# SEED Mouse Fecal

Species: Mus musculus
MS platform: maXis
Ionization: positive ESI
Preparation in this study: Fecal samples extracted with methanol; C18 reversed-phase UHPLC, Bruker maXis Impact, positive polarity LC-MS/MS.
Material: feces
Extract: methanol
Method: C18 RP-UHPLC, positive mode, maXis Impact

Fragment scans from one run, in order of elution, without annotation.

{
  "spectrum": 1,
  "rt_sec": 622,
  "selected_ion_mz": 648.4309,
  "ions": [[123.0395,16],[137.0556,8],[181.0808,12],[193.0791,5],[197.0747,11],[209.0759,5],[226.9489,6],[237.1058,7],[251.1215,5],[253.1335,5],[255.1160,7],[291.1502,7],[311.1398,5],[329.1523,13],[335.1782,5],[645.4144,7],[645.5268,10],[645.9163,5],[648.4304,999]]
}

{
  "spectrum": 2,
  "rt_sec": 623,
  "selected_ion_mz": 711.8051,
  "ions": [[123.0402,39],[137.0548,14],[181.0789,17],[193.0793,12],[195.0961,12],[197.0732,12],[200.9488,15],[209.0755,12],[211.0917,12],[223.0920,10],[237.1039,14],[255.1185,12],[295.1129,9],[295.1448,12],[297.1254,13],[329.1484,17],[345.1456,10],[369.1821,11],[379.1673,9],[383.1962,9],[403.1837,11],[680.4539,9],[691.4562,21],[691.7077,35],[691.9625,23],[692.2144,21],[709.4479,15],[711.8035,999]]
}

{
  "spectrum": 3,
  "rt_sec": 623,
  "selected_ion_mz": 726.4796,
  "ions": [[123.0390,14],[137.0547,26],[164.0777,10],[179.0649,13],[181.0805,11],[193.0797,14],[195.0934,14],[197.0741,16],[209.0739,15],[226.9447,13],[235.1282,12],[237.1092,11],[253.0994,11],[255.1172,15],[267.1151,14],[295.1465,18],[329.1519,18],[351.1794,10],[369.1836,14],[685.4265,24],[686.4282,15],[723.2126,15],[723.5665,11],[724.8934,10],[726.4785,999]]
}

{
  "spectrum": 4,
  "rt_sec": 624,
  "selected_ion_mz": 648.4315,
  "ions": [[123.0394,15],[137.0550,5],[181.0794,8],[195.0933,5],[197.0767,9],[209.0749,8],[226.9492,6],[237.1053,8],[255.1153,7],[329.1533,12],[343.1703,5],[585.5112,6],[645.4097,6],[645.5266,7],[645.6612,12],[645.9151,11],[648.4313,999]]
}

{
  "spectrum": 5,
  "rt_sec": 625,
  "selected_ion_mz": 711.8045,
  "ions": [[123.0391,29],[137.0545,22],[181.0811,11],[193.0806,12],[195.0959,23],[197.0766,13],[200.9487,35],[209.0752,18],[223.0933,11],[226.9491,15],[237.1096,15],[251.1230,16],[255.1170,21],[277.1391,8],[295.1463,13],[329.1530,15],[341.1493,10],[369.1828,12],[403.1856,12],[409.2129,9],[678.6785,12],[691.4617,18],[691.7128,27],[691.9609,31],[692.2115,19],[709.3351,8],[709.4473,12],[711.8032,999]]
}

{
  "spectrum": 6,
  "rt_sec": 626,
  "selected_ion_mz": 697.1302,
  "ions": [[123.0400,34],[137.0551,25],[158.9596,12],[179.0635,13],[181.0792,17],[193.0794,15],[195.0951,19],[197.0739,15],[207.0943,17],[209.0748,13],[223.0900,15],[226.9467,40],[237.1107,18],[255.1161,12],[279.1503,11],[329.1471,12],[648.4337,21],[648.7732,17],[678.4376,24],[678.6884,33],[678.9416,19],[679.1750,12],[680.4506,45],[680.7030,43],[680.9521,46],[681.2078,22],[695.4484,14],[697.1293,999]]
}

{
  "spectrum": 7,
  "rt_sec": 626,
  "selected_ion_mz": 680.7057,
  "ions": [[123.0394,62],[132.9840,26],[137.0543,43],[158.9632,37],[181.0810,31],[193.0801,43],[197.0748,53],[200.9504,31],[211.0909,39],[226.9495,31],[237.1071,30],[253.0998,31],[255.1175,30],[267.1177,25],[279.1136,28],[295.1500,34],[309.1301,26],[667.4264,25],[667.6840,31],[667.9278,29],[677.4490,68],[678.4374,185],[678.6843,225],[678.9366,259],[679.1887,88],[680.7046,999]]
}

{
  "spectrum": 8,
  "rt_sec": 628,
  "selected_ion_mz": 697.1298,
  "ions": [[123.0392,26],[137.0547,19],[158.9610,21],[181.0800,21],[183.0587,11],[195.0957,25],[197.0748,13],[205.0801,11],[209.0757,11],[211.0914,11],[226.9465,30],[237.1034,13],[255.1145,17],[337.1601,11],[341.1496,11],[648.4265,18],[678.4309,14],[678.6805,23],[678.9305,18],[679.1829,12],[680.4550,34],[680.7023,44],[680.9532,46],[681.2038,22],[694.4428,14],[695.3797,11],[695.4496,16],[697.1298,999]]
}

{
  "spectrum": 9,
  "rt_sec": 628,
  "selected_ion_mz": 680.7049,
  "ions": [[123.0391,86],[137.0552,56],[179.0630,37],[181.0808,35],[193.0802,39],[197.0753,45],[209.0744,33],[226.9469,32],[235.1251,26],[237.1064,37],[255.1164,37],[271.1106,34],[325.1589,23],[329.1507,33],[335.1793,26],[381.1818,27],[385.1793,36],[667.4330,34],[667.6805,50],[677.4472,39],[678.4351,172],[678.6895,203],[678.9367,165],[679.1913,93],[680.7048,999]]
}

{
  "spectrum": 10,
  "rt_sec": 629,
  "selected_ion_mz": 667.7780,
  "ions": [[90.9753,19],[123.0392,35],[137.0538,38],[158.9586,17],[163.0705,22],[165.0479,28],[181.0817,23],[193.0804,16],[197.0754,35],[211.0910,16],[223.0883,16],[226.9490,47],[237.1060,34],[255.1205,25],[291.1511,19],[307.1481,26],[309.1624,16],[311.1393,20],[323.1414,17],[329.1540,36],[343.1675,20],[648.0966,80],[648.4254,77],[648.7644,26],[665.3240,17],[665.4355,22],[666.1921,20],[667.7786,999]]
}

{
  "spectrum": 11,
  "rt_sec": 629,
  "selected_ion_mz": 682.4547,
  "ions": [[123.0404,50],[137.0557,25],[179.0638,17],[181.0804,26],[193.0790,24],[195.0951,15],[209.0754,18],[211.0922,15],[223.0919,22],[226.9455,16],[237.1056,35],[253.1004,20],[255.1176,31],[267.1174,16],[307.1476,15],[325.1557,23],[381.1829,19],[667.4224,23],[667.6747,21],[667.9304,17],[678.9346,34],[679.1872,16],[679.3310,14],[679.4438,40],[680.4532,494],[680.7053,682],[682.4532,999]]
}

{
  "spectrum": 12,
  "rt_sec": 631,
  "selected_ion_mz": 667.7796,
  "ions": [[123.0390,28],[137.0549,21],[158.9608,14],[181.0773,7],[193.0813,8],[195.0957,8],[197.0753,12],[209.0727,8],[211.0914,7],[226.9500,16],[237.1070,7],[251.1222,16],[253.1011,7],[255.1164,13],[281.1300,7],[293.1323,10],[307.1438,6],[309.1653,8],[323.1390,7],[325.1572,6],[329.1509,14],[337.1535,7],[447.2864,6],[648.0971,8],[648.4296,16],[665.3353,11],[665.9418,14],[667.7795,999]]
}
